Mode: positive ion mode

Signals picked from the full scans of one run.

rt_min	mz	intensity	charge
3.09	491.935	1.8e4	-
3.09	470.750	1.4e4	2
3.09	736.380	1.1e4	2
3.09	569.638	9.9e3	3
3.09	418.205	6.4e3	-
3.09	466.498	6.0e3	-
3.09	466.246	5.8e3	-
3.09	427.483	9.7e3	-
3.09	427.735	7.6e3	-
3.09	652.407	7.1e3	-
3.09	542.798	6.3e3	-
3.09	503.906	6.0e3	3
3.09	480.481	5.4e3	2
3.10	433.153	1.4e4	-
3.10	539.297	1.4e4	3
3.10	505.590	7.2e3	-
3.10	459.752	6.2e3	2
3.10	435.149	5.9e3	-
3.11	590.819	1.3e4	1
3.11	423.576	1.0e4	3
3.11	651.324	9.7e3	3
3.11	486.923	8.6e3	-
3.11	787.420	5.0e3	-
3.11	243.206	1.3e4	-
3.11	484.561	1.0e4	3
3.11	745.315	9.8e3	2
3.11	651.333	9.4e3	-
3.11	548.052	8.7e3	2
3.11	509.861	8.2e3	3
3.11	492.222	7.9e3	-
3.11	373.162	7.3e3	2
3.11	498.222	6.5e3	-
3.11	737.824	5.0e3	2
3.12	451.216	9.9e3	-
3.12	279.092	8.1e3	-
3.12	484.903	8.0e3	-
3.12	547.798	6.0e3	2
3.12	326.825	1.1e4	3
3.12	506.517	1.1e4	-
3.12	506.265	9.0e3	2
3.12	940.514	7.3e3	-
3.12	680.356	7.3e3	-
3.12	422.553	6.2e3	3
3.12	674.690	5.4e3	3
3.13	556.328	1.1e4	3
3.13	489.731	8.6e3	2
3.13	475.728	6.6e3	-
3.14	423.171	1.7e4	-
3.14	445.152	1.2e4	1
3.14	912.503	5.5e3	1
3.14	713.421	7.1e3	-
3.14	545.256	7.1e3	2
3.14	425.171	6.0e3	-
3.14	701.414	5.0e3	-
3.15	713.686	3.0e4	3
3.15	229.142	1.5e4	-
3.15	273.166	1.2e4	-
3.15	217.107	7.4e3	-
3.15	724.341	6.5e3	2
3.15	545.003	6.2e3	2
3.15	559.340	7.8e3	-
3.15	231.907	5.7e3	-
3.15	513.533	5.6e3	-
3.15	513.286	5.1e3	2
3.16	239.088	2.0e4	1
3.16	840.446	1.0e4	1
3.16	521.020	8.2e3	-
3.16	562.306	6.4e3	-
3.16	600.332	6.0e3	-
3.16	521.270	5.1e3	-
3.16	439.701	8.8e3	2
3.16	572.832	7.8e3	2
3.16	394.200	6.2e3	-
3.16	460.249	5.0e3	-
3.17	394.195	6.3e3	-
3.17	416.732	5.0e3	-
3.18	619.283	5.6e3	2
3.19	477.305	8.8e3	2
3.19	521.805	7.1e3	2
3.19	600.320	7.0e3	3
3.19	304.212	6.4e3	-
3.20	581.324	8.1e3	2
3.20	691.040	5.5e3	-
3.21	458.211	1.0e4	2
3.21	534.545	5.7e3	-
3.21	534.802	5.2e3	-
3.21	503.786	1.3e4	2
3.21	503.536	1.1e4	2
3.22	581.642	1.0e4	3
3.22	272.933	7.2e3	-
3.22	177.953	5.8e3	-
3.23	576.326	2.1e4	-
3.23	576.071	1.6e4	2
3.23	689.897	7.1e3	2
3.23	431.706	6.1e3	2
3.24	394.195	6.4e3	-
3.26	427.885	3.0e4	3
3.26	633.341	3.0e4	2
3.26	652.317	7.3e3	-
3.26	644.327	5.7e3	-
3.26	422.558	5.4e3	3
3.26	641.321	2.5e4	2
3.26	259.203	2.0e4	-
3.26	563.813	7.8e3	-
3.26	660.298	6.9e3	-
3.26	601.220	6.3e3	-
3.26	564.307	5.8e3	2
3.26	440.534	5.5e3	-
3.26	652.810	5.4e3	-
3.27	259.199	1.9e4	-
3.27	718.029	1.2e4	3
3.28	738.042	6.3e3	3
3.28	218.151	4.9e3	-
3.28	553.781	1.4e4	2
3.28	553.530	1.1e4	2
3.28	255.945	1.1e4	-
3.28	738.030	6.7e3	3
3.29	642.310	9.7e3	-
3.29	631.336	6.7e3	2
3.30	203.063	9.3e3	-
3.30	231.907	6.3e3	-
3.30	677.327	5.6e3	2
3.30	471.940	8.2e3	3
3.31	406.651	1.2e4	2
3.31	741.708	7.6e3	1
3.31	742.372	6.7e3	-
3.31	909.944	5.8e3	-
3.32	666.853	1.0e4	2
3.32	819.050	8.9e3	-
3.32	556.982	6.2e3	3
3.32	682.709	5.5e3	-
3.32	819.247	6.9e3	-
3.32	744.865	6.2e3	-
3.32	819.354	5.7e3	-
3.33	591.644	3.2e4	3
3.33	651.209	1.2e4	-
3.33	185.114	1.2e4	-
3.33	743.393	8.7e3	3
3.33	575.992	8.0e3	3
3.33	886.955	7.5e3	2
3.33	453.725	7.3e3	-
3.33	604.294	6.9e3	3
3.33	453.472	6.8e3	-
3.33	905.918	6.6e3	-
3.33	849.858	5.7e3	-
3.33	772.784	5.2e3	-
3.33	939.853	2.2e4	-
3.33	651.059	2.1e4	-
3.33	939.959	1.9e4	-
3.33	505.152	1.4e4	-
3.33	772.604	6.1e3	-
3.33	849.964	5.4e3	-
3.33	507.150	5.3e3	-
3.34	846.068	3.3e4	-
3.34	846.170	2.8e4	-
3.34	611.978	1.9e4	3
3.34	846.372	1.5e4	-
3.34	689.014	1.0e4	3
3.34	279.092	9.2e3	-
3.34	762.381	7.9e3	2
3.34	940.182	1.4e4	-
3.34	715.508	8.2e3	-
3.34	858.821	6.9e3	-
3.34	858.210	6.7e3	-
3.34	598.314	5.9e3	2
3.34	679.600	5.8e3	-
3.34	544.296	5.1e3	-
3.35	240.150	1.9e4	-
3.35	869.923	9.0e3	2
3.35	858.408	8.2e3	-
3.35	858.605	8.0e3	-
3.35	679.854	7.7e3	2
3.35	715.347	5.8e3	3
3.35	940.292	8.6e3	-
3.35	746.521	5.0e3	-
3.36	536.280	2.1e4	2
3.36	940.406	5.6e3	-
3.36	738.388	5.6e3	-
3.37	594.545	9.9e3	2
3.37	594.294	8.8e3	2
3.37	942.397	8.3e3	2
3.38	272.933	7.3e3	-
3.38	998.813	6.5e3	-
3.38	694.412	5.8e3	-
3.38	614.829	5.5e3	2
3.39	726.915	1.5e4	-
3.39	727.170	1.4e4	-
3.39	726.661	9.3e3	2
3.39	727.411	6.3e3	-
3.39	830.456	1.4e4	-
3.39	754.962	1.2e4	-
3.39	922.730	9.1e3	-
3.39	655.954	7.3e3	-
3.39	819.691	7.0e3	-
3.40	377.183	3.4e4	1
3.40	425.772	2.5e4	-
3.40	463.143	2.4e4	1
3.40	855.371	2.0e4	1
3.40	427.770	1.8e4	-
3.40	447.386	1.8e4	-
